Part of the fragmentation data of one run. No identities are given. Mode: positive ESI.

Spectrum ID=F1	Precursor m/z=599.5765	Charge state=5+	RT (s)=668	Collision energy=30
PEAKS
207.6385 = 21
221.1384 = 100
221.6401 = 19
229.6519 = 38
243.1514 = 48
243.6544 = 11
251.6645 = 35
252.1662 = 12
256.1649 = 15
265.1649 = 37
270.8404 = 19
273.6776 = 22
283.1748 = 22
285.5156 = 22
291.1913 = 10
295.6910 = 24
300.1914 = 16
300.5249 = 10
305.8665 = 17
306.6982 = 9
309.1913 = 17
314.8667 = 12
317.7049 = 19
317.9556 = 11
320.5423 = 9
327.2010 = 13
329.5402 = 10
335.2167 = 13
344.2188 = 10
353.2168 = 12
361.7317 = 9
397.2431 = 10
679.4192 = 11
696.4381 = 9
723.4403 = 10
728.7945 = 9
//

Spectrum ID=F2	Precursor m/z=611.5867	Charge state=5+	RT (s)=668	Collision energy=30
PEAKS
221.1385 = 82
221.6403 = 13
229.6516 = 25
243.1515 = 33
251.6647 = 28
265.1643 = 24
270.8394 = 13
273.6771 = 17
283.1749 = 16
285.5151 = 14
295.6908 = 16
300.1913 = 11
305.8665 = 10
309.1909 = 12
317.7039 = 17
320.5415 = 11
328.7110 = 11
339.7169 = 11
604.7772 = 29
604.9779 = 55
605.1783 = 48
605.3803 = 21
605.5798 = 11
608.1820 = 42
608.3831 = 100
608.5834 = 71
608.7838 = 37
608.9840 = 17
611.5864 = 14
694.1894 = 10
694.4354 = 13
705.4431 = 12
723.4440 = 12
740.4641 = 11
784.4931 = 11
828.5153 = 11
//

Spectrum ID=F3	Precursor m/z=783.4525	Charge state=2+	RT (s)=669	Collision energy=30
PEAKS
110.0362 = 30
117.0910 = 4
131.0704 = 4
133.0858 = 40
149.0234 = 23
177.1121 = 15
193.0495 = 52
194.0529 = 4
199.1250 = 3
221.1384 = 5
229.6514 = 3
237.0758 = 100
238.0790 = 11
243.1510 = 3
251.6642 = 4
255.0871 = 4
263.0911 = 3
273.6778 = 3
281.1021 = 44
282.1055 = 5
325.1283 = 12
347.6863 = 3
355.2638 = 5
369.1554 = 7
373.2742 = 3
413.1808 = 4
765.9335 = 5
766.4367 = 3
774.9399 = 15
775.4418 = 11
775.9457 = 4
783.4542 = 49
1004.6199 = 3
1268.7856 = 3
1312.8022 = 4
1313.8048 = 3
//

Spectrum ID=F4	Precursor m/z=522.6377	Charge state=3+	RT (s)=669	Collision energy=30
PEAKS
110.0362 = 29
110.5375 = 4
114.0914 = 8
117.0542 = 5
117.0905 = 4
124.0809 = 6
131.0704 = 5
133.0859 = 59
134.0889 = 3
146.0936 = 5
149.0234 = 27
155.0991 = 5
175.0969 = 4
176.0752 = 4
177.1121 = 30
193.0495 = 71
194.0532 = 7
198.0887 = 3
199.1254 = 7
207.6391 = 4
221.1389 = 12
229.6528 = 5
237.0758 = 100
238.0789 = 12
243.1513 = 6
251.6654 = 5
265.1648 = 3
281.1017 = 11
283.1752 = 4
325.1276 = 5
409.1819 = 7
427.1940 = 4
656.9089 = 5
657.4045 = 3
665.4192 = 6
687.4320 = 4
//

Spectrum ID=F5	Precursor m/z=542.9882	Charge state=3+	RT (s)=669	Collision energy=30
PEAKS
117.0909 = 3
124.0806 = 3
131.0703 = 3
133.0859 = 36
134.0892 = 2
146.0939 = 2
149.0234 = 23
155.0990 = 3
177.1121 = 17
193.0495 = 67
194.0530 = 6
199.1252 = 4
207.6388 = 2
221.1385 = 8
229.6520 = 4
237.0758 = 100
238.0792 = 11
243.1515 = 3
251.6648 = 4
265.1647 = 2
273.6776 = 2
281.1021 = 6
325.1281 = 4
369.1544 = 3
537.3123 = 2
537.6483 = 2
678.9199 = 7
679.4197 = 5
687.4326 = 10
687.9335 = 7
688.4341 = 2
700.9355 = 2
709.4464 = 5
709.9480 = 3
805.4675 = 4
805.9688 = 3
//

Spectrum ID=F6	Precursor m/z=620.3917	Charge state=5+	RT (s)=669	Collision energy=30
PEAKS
221.1387 = 100
221.6403 = 16
229.6521 = 22
243.1517 = 36
251.6649 = 25
265.1647 = 26
273.6778 = 21
283.1753 = 15
285.5160 = 12
295.6917 = 16
300.1920 = 12
305.8667 = 11
309.1909 = 12
317.7054 = 13
320.5425 = 10
327.2015 = 14
339.7177 = 11
349.8925 = 10
353.2174 = 15
397.2437 = 10
613.5837 = 23
613.7834 = 59
613.9828 = 48
614.1844 = 21
616.9885 = 40
617.1892 = 85
617.3887 = 69
617.5895 = 35
617.7900 = 16
620.3953 = 17
716.2031 = 16
727.2059 = 11
743.4706 = 11
757.8075 = 11
758.1436 = 12
787.4967 = 10
//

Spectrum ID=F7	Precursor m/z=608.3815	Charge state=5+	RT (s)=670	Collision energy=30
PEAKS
221.1387 = 100
221.6394 = 18
229.6517 = 30
243.1512 = 48
243.6531 = 15
251.6644 = 38
252.1660 = 10
256.1645 = 14
265.0707 = 72
265.1647 = 23
270.8411 = 12
273.6783 = 21
283.1749 = 19
285.5157 = 18
295.6914 = 16
300.1912 = 16
305.8658 = 12
309.1912 = 14
314.8676 = 13
317.7059 = 18
327.2023 = 14
329.5427 = 11
339.7169 = 14
350.7237 = 11
353.2178 = 16
361.9824 = 11
371.2278 = 11
397.2430 = 11
411.1989 = 14
415.2569 = 10
509.1645 = 16
591.2632 = 13
591.3600 = 28
604.7796 = 10
605.1809 = 10
608.3867 = 36
//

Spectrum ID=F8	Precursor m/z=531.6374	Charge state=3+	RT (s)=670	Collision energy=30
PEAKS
110.0363 = 19
110.5378 = 3
113.0593 = 2
117.0911 = 3
124.0806 = 5
131.0704 = 3
133.0859 = 50
134.0893 = 2
146.0938 = 3
149.0235 = 24
150.0266 = 2
155.0989 = 5
164.1045 = 2
168.1071 = 2
175.0964 = 2
176.0759 = 3
177.1122 = 22
193.0496 = 56
194.0528 = 5
198.0883 = 2
199.1251 = 8
207.6390 = 2
221.1386 = 14
221.6404 = 2
229.6522 = 4
237.0759 = 100
238.0793 = 12
243.1514 = 3
251.6656 = 2
265.1648 = 4
281.1020 = 7
283.1757 = 3
325.1284 = 3
327.2018 = 2
353.2172 = 2
369.1548 = 3
//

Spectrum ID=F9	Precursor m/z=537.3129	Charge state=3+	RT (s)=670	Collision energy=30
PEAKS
113.0594 = 2
117.0547 = 2
117.0909 = 3
124.0807 = 3
131.0703 = 4
133.0859 = 45
134.0892 = 2
146.0939 = 3
149.0235 = 24
155.0990 = 3
175.0966 = 3
176.0763 = 2
177.1122 = 19
193.0496 = 59
194.0533 = 6
198.0897 = 2
199.1253 = 6
207.6385 = 3
221.1386 = 12
229.6521 = 5
237.0760 = 100
238.0794 = 12
243.1516 = 5
251.6651 = 4
265.1651 = 3
273.6776 = 3
281.1023 = 8
283.1751 = 2
325.1287 = 3
369.1542 = 4
678.9209 = 3
679.4182 = 3
687.4313 = 4
687.9343 = 4
709.4505 = 3
709.9467 = 2
//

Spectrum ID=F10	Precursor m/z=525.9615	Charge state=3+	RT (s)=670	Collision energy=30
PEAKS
110.0362 = 21
113.0598 = 2
117.0910 = 3
118.0864 = 3
124.0807 = 12
131.0701 = 4
133.0859 = 62
134.0889 = 3
146.0939 = 6
149.0234 = 21
155.0991 = 9
164.1046 = 3
168.1069 = 4
175.0968 = 3
176.0755 = 3
177.1121 = 31
177.6138 = 2
178.1155 = 2
193.0496 = 46
194.0525 = 4
198.0885 = 3
199.1253 = 13
199.6270 = 2
221.1385 = 15
221.6406 = 2
229.6516 = 2
237.0759 = 100
238.0793 = 11
239.1489 = 2
243.1514 = 5
265.1647 = 3
281.1023 = 8
283.1754 = 3
325.1283 = 3
327.2009 = 2
369.1550 = 2
//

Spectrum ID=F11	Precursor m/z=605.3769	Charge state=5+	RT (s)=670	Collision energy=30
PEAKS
207.6388 = 12
219.1230 = 11
221.1387 = 100
221.6402 = 13
228.1279 = 10
229.6520 = 21
235.1178 = 11
243.1514 = 28
251.6659 = 14
265.1646 = 27
273.6784 = 16
283.1752 = 20
285.5161 = 13
295.6912 = 10
300.1926 = 11
309.1915 = 18
314.8660 = 10
327.2022 = 11
353.2169 = 14
480.2179 = 15
587.2866 = 14
598.7706 = 22
598.9673 = 31
599.1685 = 18
602.1740 = 41
602.3739 = 70
602.5742 = 47
602.7753 = 26
602.9736 = 10
697.4328 = 11
704.4330 = 12
708.4401 = 13
708.6955 = 13
733.1160 = 9
733.4524 = 10
784.4869 = 9
//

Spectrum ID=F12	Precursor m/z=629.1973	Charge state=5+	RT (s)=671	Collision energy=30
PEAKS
221.1387 = 86
221.6408 = 11
229.6521 = 27
243.1517 = 28
251.6649 = 25
265.1645 = 22
270.8399 = 12
273.6778 = 15
283.1751 = 14
295.6911 = 12
300.1918 = 10
305.8660 = 11
309.1909 = 12
317.7045 = 11
320.5426 = 10
327.2009 = 10
335.2162 = 10
353.2167 = 12
622.3873 = 30
622.5891 = 51
622.7888 = 42
622.9922 = 20
625.7935 = 52
625.9937 = 100
626.1941 = 89
626.3937 = 40
626.5958 = 21
629.1971 = 17
696.4398 = 10
716.2006 = 11
738.2240 = 10
749.2197 = 11
758.1432 = 12
772.8199 = 12
784.4914 = 12
787.4938 = 10
//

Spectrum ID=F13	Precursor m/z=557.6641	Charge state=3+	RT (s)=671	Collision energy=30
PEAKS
117.0546 = 3
117.0909 = 3
124.0806 = 5
131.0702 = 3
133.0858 = 45
134.0891 = 3
149.0234 = 30
155.0990 = 3
177.1120 = 19
193.0495 = 82
194.0530 = 7
199.1252 = 5
221.1384 = 9
229.6517 = 4
237.0758 = 100
238.0792 = 12
243.1513 = 4
251.6647 = 4
265.1649 = 2
273.6776 = 3
281.1021 = 7
283.1750 = 2
325.1283 = 4
369.1540 = 4
551.9872 = 3
552.3223 = 2
700.9312 = 7
701.4341 = 5
709.4451 = 10
709.9475 = 7
710.4475 = 2
722.9436 = 3
731.4581 = 4
731.9593 = 4
827.4789 = 3
827.9855 = 2
//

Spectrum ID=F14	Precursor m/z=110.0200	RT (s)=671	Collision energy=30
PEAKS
67.8769 = 100
67.8810 = 25
70.3711 = 13
83.8113 = 12
97.4207 = 28
97.4271 = 41
//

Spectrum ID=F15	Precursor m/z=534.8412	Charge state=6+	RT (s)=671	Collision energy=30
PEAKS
221.1384 = 100
221.6398 = 16
229.6517 = 30
237.0765 = 18
243.1516 = 40
243.6534 = 11
251.6650 = 25
256.1639 = 11
265.1649 = 26
270.8399 = 14
273.6780 = 19
283.1750 = 23
285.5151 = 19
295.6912 = 14
300.1914 = 11
305.8670 = 11
309.1916 = 16
317.7028 = 15
327.2007 = 12
329.5418 = 12
335.2180 = 10
339.7169 = 15
344.2200 = 13
350.7244 = 11
353.2160 = 14
361.7318 = 11
459.2829 = 10
503.3079 = 13
529.1648 = 19
529.3323 = 15
547.3351 = 11
591.3615 = 17
608.3853 = 15
635.3937 = 11
679.4169 = 14
696.4380 = 10
//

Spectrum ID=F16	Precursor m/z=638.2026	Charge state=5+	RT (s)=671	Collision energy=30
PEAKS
221.1385 = 75
221.6403 = 12
229.6518 = 23
243.1516 = 29
251.6647 = 18
265.1646 = 20
273.6773 = 18
283.1751 = 13
295.6918 = 12
300.1907 = 10
309.1911 = 13
317.7049 = 12
320.5414 = 10
327.2021 = 12
349.8928 = 9
353.2173 = 12
371.2281 = 9
621.3114 = 15
631.1932 = 23
631.3933 = 42
631.5936 = 33
631.7937 = 18
631.9931 = 10
634.5994 = 42
634.7990 = 100
634.9984 = 71
635.1998 = 41
635.3978 = 26
635.5985 = 12
638.2034 = 37
727.2091 = 9
738.4623 = 11
749.2187 = 11
758.1425 = 9
787.1553 = 9
816.8431 = 9
//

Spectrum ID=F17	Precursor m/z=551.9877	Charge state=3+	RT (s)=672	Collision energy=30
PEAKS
117.0908 = 3
124.0806 = 5
131.0703 = 3
133.0858 = 44
134.0892 = 2
146.0935 = 3
149.0233 = 27
155.0989 = 3
175.0961 = 2
176.0757 = 3
177.1119 = 21
178.1147 = 2
193.0494 = 58
194.0527 = 5
198.0889 = 2
199.1251 = 6
207.6389 = 2
221.1384 = 10
229.6516 = 4
237.0757 = 100
238.0791 = 11
243.1513 = 3
251.6648 = 4
265.1647 = 3
273.6780 = 3
281.1020 = 9
283.1750 = 2
325.1286 = 3
369.1551 = 3
413.1805 = 2
700.9339 = 4
701.4332 = 2
709.4479 = 4
709.9471 = 3
731.4531 = 2
731.9625 = 2
//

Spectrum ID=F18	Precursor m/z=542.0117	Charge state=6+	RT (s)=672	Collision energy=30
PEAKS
229.6520 = 24
237.0760 = 100
238.0796 = 17
243.1517 = 36
251.6648 = 22
265.1647 = 22
270.8400 = 14
273.6783 = 13
281.1023 = 17
283.1746 = 15
285.5150 = 12
295.6915 = 13
300.1921 = 11
309.1915 = 13
314.8674 = 12
317.7034 = 14
320.5406 = 9
327.2016 = 12
328.7095 = 9
339.7175 = 9
353.2166 = 12
361.7316 = 9
415.2531 = 9
503.3086 = 9
536.5031 = 13
536.6746 = 14
537.3138 = 12
547.3363 = 9
608.3839 = 12
635.3907 = 11
652.4154 = 9
678.9238 = 10
679.4177 = 9
687.4310 = 16
709.4458 = 9
723.4456 = 9
//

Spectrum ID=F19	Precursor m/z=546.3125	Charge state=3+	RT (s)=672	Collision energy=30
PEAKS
117.0910 = 6
124.0807 = 9
131.0702 = 5
133.0859 = 63
134.0893 = 4
146.0938 = 6
149.0235 = 25
155.0991 = 7
164.1045 = 3
168.1073 = 3
175.0964 = 3
177.1122 = 32
178.1158 = 3
190.1197 = 3
193.0495 = 53
194.0531 = 7
198.0882 = 3
199.1253 = 12
207.0653 = 4
207.6383 = 3
221.1385 = 18
221.6405 = 3
229.6516 = 5
237.0759 = 100
238.0791 = 14
239.1489 = 2
243.1516 = 7
243.6532 = 3
251.6645 = 4
265.1643 = 4
281.1024 = 11
283.1750 = 4
309.1909 = 2
325.1291 = 3
327.2024 = 3
369.1536 = 3
//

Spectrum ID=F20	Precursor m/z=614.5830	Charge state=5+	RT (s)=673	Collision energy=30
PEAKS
219.1228 = 9
221.1386 = 100
221.6402 = 15
229.6521 = 12
235.1171 = 8
237.0760 = 11
243.1518 = 36
243.6536 = 9
251.6642 = 12
265.1650 = 29
281.1023 = 11
283.1745 = 17
285.5153 = 7
295.6915 = 8
309.1916 = 14
325.1288 = 8
327.2025 = 11
353.2174 = 11
371.2271 = 10
415.2545 = 8
576.8248 = 9
591.3597 = 7
605.8455 = 10
606.3434 = 8
607.5762 = 8
607.7735 = 12
607.9739 = 12
610.9818 = 15
611.1798 = 49
611.3774 = 22
611.5812 = 14
611.7820 = 8
614.5844 = 20
708.6951 = 7
730.7074 = 7
747.7875 = 7
//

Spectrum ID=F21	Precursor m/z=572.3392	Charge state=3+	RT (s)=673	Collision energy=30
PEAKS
124.0807 = 3
131.0704 = 3
133.0859 = 39
134.0892 = 2
146.0936 = 2
149.0235 = 29
150.0269 = 2
155.0990 = 2
175.0968 = 2
177.1122 = 19
193.0497 = 63
194.0531 = 6
199.1254 = 4
207.6390 = 2
221.1388 = 8
229.6519 = 3
237.0760 = 100
238.0794 = 10
243.1516 = 4
251.6649 = 3
265.1650 = 2
273.6779 = 3
281.1022 = 8
325.1285 = 4
369.1549 = 3
413.1811 = 2
566.6653 = 4
566.9993 = 3
572.3413 = 2
722.9457 = 6
723.4457 = 4
731.4595 = 12
731.9615 = 7
732.4616 = 2
753.4716 = 3
849.4949 = 2
//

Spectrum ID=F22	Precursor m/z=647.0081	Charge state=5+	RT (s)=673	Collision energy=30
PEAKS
221.6403 = 23
229.6523 = 19
239.1488 = 11
243.1519 = 55
243.6539 = 12
251.6651 = 17
265.1644 = 34
273.6781 = 20
283.1750 = 31
295.6909 = 11
300.1902 = 10
309.1915 = 22
317.7029 = 10
327.2011 = 17
335.2173 = 12
353.2184 = 15
371.2278 = 10
397.2438 = 12
415.2549 = 12
459.2795 = 10
640.0034 = 16
640.1995 = 43
640.4001 = 28
640.5954 = 14
643.4089 = 29
643.6044 = 100
643.8039 = 72
644.0035 = 39
644.2009 = 16
644.4007 = 11
647.0093 = 44
723.4417 = 11
740.4636 = 10
749.4739 = 13
760.2226 = 9
760.4781 = 11
//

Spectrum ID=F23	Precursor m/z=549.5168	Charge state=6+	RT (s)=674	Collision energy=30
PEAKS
229.6519 = 57
237.0755 = 30
243.1519 = 100
243.6535 = 24
251.6648 = 65
265.1651 = 66
270.8400 = 31
273.6785 = 48
283.1755 = 46
285.5158 = 35
291.1915 = 24
295.6913 = 33
300.1913 = 31
309.1917 = 35
314.8665 = 24
317.7047 = 31
327.2012 = 38
328.7110 = 23
339.7169 = 23
350.7239 = 27
353.2168 = 28
371.2290 = 23
397.2435 = 23
415.2542 = 23
503.3054 = 24
543.6756 = 23
543.8419 = 67
544.0092 = 35
544.1761 = 34
546.8470 = 25
591.3596 = 25
608.3843 = 36
634.8975 = 29
635.3890 = 33
652.4099 = 49
696.4366 = 26
//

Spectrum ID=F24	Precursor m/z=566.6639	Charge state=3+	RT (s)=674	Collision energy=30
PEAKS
117.0548 = 3
117.0910 = 3
124.0806 = 4
131.0703 = 3
133.0859 = 43
134.0890 = 2
146.0938 = 3
149.0235 = 26
150.0268 = 2
155.0989 = 4
175.0965 = 3
176.0754 = 3
177.1122 = 21
193.0496 = 54
194.0529 = 5
199.1254 = 5
207.6387 = 2
221.1386 = 12
229.6522 = 4
237.0760 = 100
238.0792 = 11
243.1516 = 4
251.6647 = 3
265.1640 = 3
273.6776 = 3
281.1023 = 9
283.1749 = 2
325.1283 = 4
353.2166 = 2
369.1548 = 3
413.1805 = 2
722.9457 = 4
723.4444 = 3
731.4574 = 5
731.9585 = 3
753.4727 = 2
//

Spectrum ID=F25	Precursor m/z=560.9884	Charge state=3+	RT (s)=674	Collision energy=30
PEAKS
117.0910 = 5
124.0807 = 9
131.0702 = 5
133.0859 = 63
134.0892 = 3
146.0938 = 7
149.0235 = 25
155.0992 = 7
164.1043 = 3
168.1073 = 4
175.0965 = 4
176.0759 = 3
177.1122 = 30
190.1206 = 2
193.0496 = 48
194.0529 = 4
198.0883 = 2
199.1254 = 12
199.6270 = 2
207.6381 = 3
221.1386 = 19
221.6407 = 3
229.6518 = 4
237.0759 = 100
238.0794 = 11
243.1517 = 7
251.6650 = 4
265.1648 = 5
273.6786 = 2
281.1022 = 10
283.1754 = 4
309.1906 = 2
325.1281 = 4
327.2010 = 2
353.2180 = 2
369.1559 = 3
//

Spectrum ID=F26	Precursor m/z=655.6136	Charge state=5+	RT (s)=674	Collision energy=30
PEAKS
229.6519 = 32
239.1489 = 16
243.1516 = 72
243.6531 = 20
251.6646 = 27
265.1647 = 64
273.6774 = 29
283.1752 = 39
295.6905 = 14
300.1919 = 13
309.1908 = 28
327.2020 = 28
353.2162 = 21
355.2295 = 13
371.2277 = 29
397.2414 = 17
415.2539 = 16
648.8037 = 19
649.0046 = 28
649.2054 = 28
649.4042 = 25
652.2103 = 54
652.4094 = 96
652.6084 = 100
652.8072 = 54
653.0081 = 32
655.6160 = 40
738.4617 = 15
760.4760 = 12
760.7273 = 12
771.2325 = 14
782.4851 = 13
787.4959 = 17
802.1672 = 13
811.4952 = 13
916.5646 = 13
//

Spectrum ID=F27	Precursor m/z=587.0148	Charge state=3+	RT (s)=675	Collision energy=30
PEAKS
124.0806 = 4
131.0702 = 3
133.0858 = 41
134.0891 = 2
149.0233 = 23
155.0989 = 3
175.0962 = 2
176.0754 = 2
177.1120 = 17
193.0495 = 61
194.0529 = 5
199.1249 = 5
221.1384 = 8
229.6516 = 4
237.0757 = 100
238.0791 = 11
243.1512 = 3
251.6645 = 4
265.1638 = 2
273.6776 = 3
281.1021 = 8
325.1286 = 4
369.1547 = 3
413.1803 = 2
457.7501 = 2
575.3376 = 2
581.3394 = 5
581.6744 = 3
587.0168 = 3
744.9579 = 5
745.4594 = 3
753.4712 = 14
753.9734 = 7
754.4749 = 3
775.4835 = 4
783.4555 = 2
//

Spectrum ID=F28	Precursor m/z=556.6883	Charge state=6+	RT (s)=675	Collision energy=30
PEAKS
229.6519 = 35
237.0759 = 100
238.0792 = 13
243.1516 = 52
243.6528 = 15
251.6646 = 27
256.1643 = 12
265.1646 = 35
270.8397 = 16
273.6777 = 26
281.1023 = 21
283.1751 = 25
285.5160 = 14
295.6903 = 17
309.1911 = 20
314.8665 = 11
317.7034 = 13
325.1284 = 12
327.2013 = 17
339.7177 = 11
353.2168 = 21
371.2259 = 13
397.2432 = 13
415.2560 = 15
459.2793 = 12
496.2836 = 14
503.3067 = 13
516.6347 = 15
547.3322 = 12
551.3479 = 18
551.5125 = 11
551.9858 = 11
591.3604 = 12
608.3862 = 14
635.3880 = 14
709.4456 = 14
//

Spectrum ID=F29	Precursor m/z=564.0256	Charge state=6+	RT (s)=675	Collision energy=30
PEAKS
237.0759 = 21
243.1517 = 100
243.6537 = 20
251.6645 = 59
256.1644 = 26
265.1649 = 76
270.8399 = 26
273.6781 = 44
283.1750 = 42
285.5161 = 27
291.1912 = 20
295.6915 = 25
300.1915 = 29
309.1910 = 32
314.8681 = 20
317.7044 = 38
320.5427 = 25
327.2017 = 36
335.2179 = 20
353.2173 = 36
371.2282 = 27
397.2450 = 22
415.2529 = 26
459.2820 = 23
503.3079 = 20
547.3344 = 23
558.3494 = 20
558.5187 = 46
558.6840 = 29
558.8508 = 29
591.3609 = 27
608.3857 = 21
635.3889 = 30
652.4114 = 23
679.4181 = 22
784.4867 = 20
//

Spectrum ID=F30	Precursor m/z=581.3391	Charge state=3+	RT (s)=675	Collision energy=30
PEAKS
124.0806 = 5
131.0703 = 3
133.0859 = 48
134.0894 = 2
146.0938 = 3
149.0235 = 22
155.0992 = 4
168.1070 = 2
175.0968 = 3
176.0758 = 3
177.1122 = 22
193.0496 = 52
194.0532 = 4
198.0882 = 2
199.1255 = 6
207.6387 = 3
221.1386 = 12
229.6520 = 6
237.0760 = 100
238.0791 = 11
243.1513 = 5
251.6646 = 4
255.0868 = 2
265.1655 = 3
273.6783 = 3
281.1021 = 12
283.1761 = 3
295.6909 = 2
325.1288 = 5
353.2178 = 2
369.1548 = 4
413.1812 = 2
744.9600 = 4
745.4648 = 2
753.4722 = 6
753.9741 = 3
//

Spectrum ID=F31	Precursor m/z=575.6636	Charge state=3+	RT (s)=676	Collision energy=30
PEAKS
124.0807 = 21
131.0702 = 9
133.0859 = 100
134.0894 = 5
146.0938 = 11
149.0235 = 21
155.0992 = 11
164.1047 = 3
168.1072 = 6
175.0965 = 5
176.0753 = 4
177.1122 = 54
178.1158 = 3
190.1200 = 3
193.0497 = 38
194.0531 = 3
199.1253 = 18
199.6271 = 3
207.6387 = 5
221.1387 = 27
221.6400 = 5
229.6519 = 9
237.0759 = 78
238.0795 = 8
239.1485 = 3
243.1516 = 11
251.6649 = 7
265.1649 = 9
270.8404 = 3
273.6776 = 5
281.1020 = 13
283.1747 = 7
285.5159 = 3
325.1277 = 4
327.2012 = 4
353.2169 = 3
//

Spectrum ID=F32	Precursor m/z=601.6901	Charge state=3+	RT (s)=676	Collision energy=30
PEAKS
124.0805 = 3
131.0703 = 3
133.0858 = 37
134.0891 = 2
146.0937 = 2
149.0233 = 22
155.0989 = 3
176.0753 = 2
177.1120 = 18
193.0494 = 57
194.0528 = 4
199.1252 = 5
221.1384 = 8
229.6517 = 4
237.0757 = 100
238.0791 = 11
243.1516 = 3
251.6646 = 4
265.1644 = 2
273.6778 = 4
281.1019 = 9
283.1751 = 2
325.1283 = 5
369.1547 = 4
590.0122 = 3
596.0150 = 6
596.3494 = 5
596.6843 = 3
601.6910 = 5
766.9712 = 6
767.4713 = 4
775.4844 = 15
775.9863 = 9
776.4865 = 4
797.4976 = 3
797.9966 = 2
//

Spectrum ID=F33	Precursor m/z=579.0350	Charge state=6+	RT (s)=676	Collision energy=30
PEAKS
243.1516 = 100
243.6531 = 23
251.6646 = 59
265.1650 = 64
273.6778 = 47
283.1750 = 46
285.5150 = 22
295.6912 = 25
300.1906 = 20
309.1916 = 35
314.8673 = 21
317.7048 = 24
327.2016 = 31
335.2154 = 21
339.7178 = 25
344.2208 = 22
353.2177 = 31
371.2267 = 28
397.2435 = 26
503.3074 = 22
542.3961 = 26
547.3336 = 20
560.4069 = 90
561.4119 = 37
570.5222 = 22
573.0278 = 23
573.1947 = 39
573.3604 = 60
573.5272 = 39
576.0320 = 40
576.1964 = 38
591.3615 = 25
635.3898 = 24
652.4119 = 27
679.4176 = 23
696.4385 = 24
//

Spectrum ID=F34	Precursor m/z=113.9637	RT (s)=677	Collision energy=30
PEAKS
58.9144 = 72
70.4888 = 100
72.8297 = 63
75.4950 = 67
88.3156 = 62
//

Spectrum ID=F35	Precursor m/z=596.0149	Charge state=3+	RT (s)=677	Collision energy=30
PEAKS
124.0806 = 7
131.0702 = 4
133.0858 = 48
134.0892 = 3
146.0937 = 3
149.0234 = 22
155.0990 = 5
168.1069 = 2
175.0966 = 3
176.0755 = 3
177.1122 = 26
193.0495 = 48
194.0532 = 4
199.1251 = 7
199.6270 = 2
207.6385 = 3
221.1385 = 14
221.6404 = 2
229.6519 = 5
237.0758 = 100
238.0791 = 10
243.1519 = 5
251.6642 = 4
265.1648 = 4
273.6779 = 3
281.1021 = 12
283.1749 = 3
295.6911 = 2
325.1284 = 5
327.2014 = 2
369.1545 = 4
413.1805 = 2
766.9724 = 3
767.4754 = 3
775.4854 = 6
775.9856 = 4
//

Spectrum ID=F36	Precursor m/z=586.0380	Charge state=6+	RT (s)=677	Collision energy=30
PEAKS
243.1516 = 100
251.6647 = 48
265.1646 = 67
270.8398 = 24
273.6775 = 36
281.1021 = 44
283.1749 = 43
285.5160 = 33
295.6912 = 29
300.1915 = 24
309.1913 = 34
314.8666 = 22
317.7043 = 25
325.1281 = 25
327.2018 = 35
353.2171 = 33
371.2277 = 20
397.2428 = 23
415.2541 = 23
545.9867 = 41
580.3632 = 24
580.5314 = 47
580.6972 = 53
580.8629 = 28
581.3400 = 40
583.3700 = 39
583.5357 = 36
583.7023 = 28
591.3616 = 20
635.3880 = 23
652.4081 = 30
679.4129 = 19
696.4365 = 28
723.4417 = 21
740.4622 = 22
753.4736 = 49
//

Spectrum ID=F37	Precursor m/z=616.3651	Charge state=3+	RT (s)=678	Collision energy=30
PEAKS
131.0703 = 3
133.0859 = 40
134.0892 = 2
146.0937 = 2
149.0234 = 20
155.0990 = 3
175.0963 = 2
176.0756 = 2
177.1121 = 19
193.0496 = 53
194.0530 = 5
199.1253 = 4
207.6386 = 2
221.1385 = 10
229.6519 = 5
237.0759 = 100
238.0792 = 11
243.1512 = 3
251.6647 = 4
265.1648 = 3
273.6779 = 4
281.1021 = 9
325.1282 = 5
369.1549 = 4
413.1808 = 2
604.6890 = 3
605.0209 = 3
610.6907 = 7
611.0245 = 5
611.3599 = 2
616.3664 = 5
788.9849 = 4
789.4853 = 3
797.4979 = 13
797.9990 = 10
798.5016 = 4
//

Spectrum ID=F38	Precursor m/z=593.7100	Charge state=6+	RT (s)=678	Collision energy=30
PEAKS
251.6646 = 59
265.1646 = 100
273.6777 = 38
283.1754 = 60
285.5158 = 34
295.6911 = 26
300.1915 = 22
309.1910 = 44
314.8671 = 23
317.7057 = 31
320.5419 = 25
327.2004 = 41
329.5422 = 22
339.7166 = 28
344.1700 = 26
353.2176 = 43
361.7303 = 25
371.2284 = 33
397.2434 = 30
415.2545 = 33
459.2798 = 27
587.8696 = 71
588.0358 = 69
588.2019 = 44
590.5436 = 27
590.7061 = 47
590.8716 = 34
591.0374 = 37
591.3610 = 28
635.3893 = 31
652.4122 = 29
679.4174 = 30
696.4373 = 27
723.4462 = 25
740.4593 = 24
767.4720 = 23
//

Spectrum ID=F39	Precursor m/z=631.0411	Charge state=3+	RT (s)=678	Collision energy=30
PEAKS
131.0702 = 3
133.0858 = 37
134.0892 = 2
146.0936 = 2
149.0234 = 22
155.0991 = 3
175.0963 = 2
176.0753 = 2
177.1121 = 18
193.0495 = 59
194.0529 = 7
199.1251 = 5
207.6384 = 3
221.1385 = 9
229.6517 = 4
237.0758 = 100
238.0792 = 14
243.1514 = 3
251.6647 = 4
273.6779 = 2
281.1021 = 9
283.1747 = 2
325.1283 = 5
369.1548 = 4
619.6956 = 3
625.3658 = 5
625.7010 = 6
626.0358 = 3
631.0419 = 4
810.9983 = 3
811.4988 = 4
819.5109 = 10
820.0120 = 10
820.5140 = 4
841.5193 = 2
842.0252 = 2
//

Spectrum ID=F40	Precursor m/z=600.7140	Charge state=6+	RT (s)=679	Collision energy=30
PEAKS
251.6650 = 48
256.1635 = 17
265.1649 = 100
270.8403 = 19
273.6786 = 31
279.8406 = 17
281.1027 = 58
283.1755 = 53
285.5156 = 23
295.6914 = 19
309.1914 = 43
325.1291 = 41
327.2014 = 39
339.7197 = 19
353.2184 = 33
369.1550 = 21
371.2286 = 20
397.2436 = 23
415.2543 = 26
459.2807 = 22
540.3110 = 22
545.9864 = 40
547.3308 = 17
560.6632 = 25
591.3615 = 19
595.2076 = 37
595.3730 = 30
596.0167 = 31
596.3435 = 17
598.0502 = 20
635.3950 = 20
679.4122 = 20
696.4365 = 21
775.4850 = 28
784.4904 = 18
828.5239 = 20
//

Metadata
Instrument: Thermo Scientific Q Exactive Plus
Repository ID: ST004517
